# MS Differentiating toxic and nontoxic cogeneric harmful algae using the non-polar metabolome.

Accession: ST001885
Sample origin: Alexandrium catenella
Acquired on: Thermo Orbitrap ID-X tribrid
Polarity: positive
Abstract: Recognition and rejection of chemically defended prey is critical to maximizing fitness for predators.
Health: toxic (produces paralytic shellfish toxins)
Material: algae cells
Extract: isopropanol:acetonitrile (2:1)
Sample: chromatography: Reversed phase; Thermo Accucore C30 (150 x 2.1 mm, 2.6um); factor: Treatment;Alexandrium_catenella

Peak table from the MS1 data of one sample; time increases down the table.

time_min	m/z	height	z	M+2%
4.02	1007.873	5.4e5	1	28
4.03	578.478	1.7e6	1	-
4.03	628.494	1.6e6	1	12
4.03	754.583	1.2e6	1	17
4.03	583.433	8.6e5	1	-
4.03	744.562	8.2e5	1	12
4.04	816.727	6.6e5	-	-
4.04	633.449	6.1e5	1	-
4.05	823.604	3.9e6	1	12
4.05	809.589	2.4e6	1	14
4.05	749.518	4.2e5	1	-
4.06	760.557	8.7e5	1	-
4.06	908.631	7.1e5	1	-
4.06	852.635	4.5e5	1	-
4.09	752.604	1.4e6	1	15
4.09	1194.818	1.1e6	1	32
4.09	1222.849	6.6e5	1	44
4.09	944.718	5.5e5	1	19
4.09	840.587	3.9e5	1	25
4.10	839.492	5.1e5	1	14
4.10	654.567	4.3e5	1	-
4.10	855.594	3.6e5	1	19
4.10	817.511	1.2e6	1	12
4.10	448.451	9.5e5	1	-
4.10	610.481	5.5e5	1	9
4.10	676.491	4.1e5	1	-
4.11	588.499	2.3e6	1	9
4.11	570.488	1.1e6	1	8
4.11	708.512	7.1e5	1	12
4.11	694.496	7.1e5	1	12
4.11	904.581	4.2e5	1	-
4.12	731.536	5.8e5	1	-
4.12	451.462	5.2e5	1	-
4.12	655.526	3.7e5	1	-
4.13	709.480	3.4e6	1	13
4.14	1130.820	4.2e5	1	26
4.15	794.578	1.8e6	-	-
4.15	780.562	1.5e6	1	14
4.15	566.478	9.8e5	1	7
4.15	799.533	7.4e5	-	-
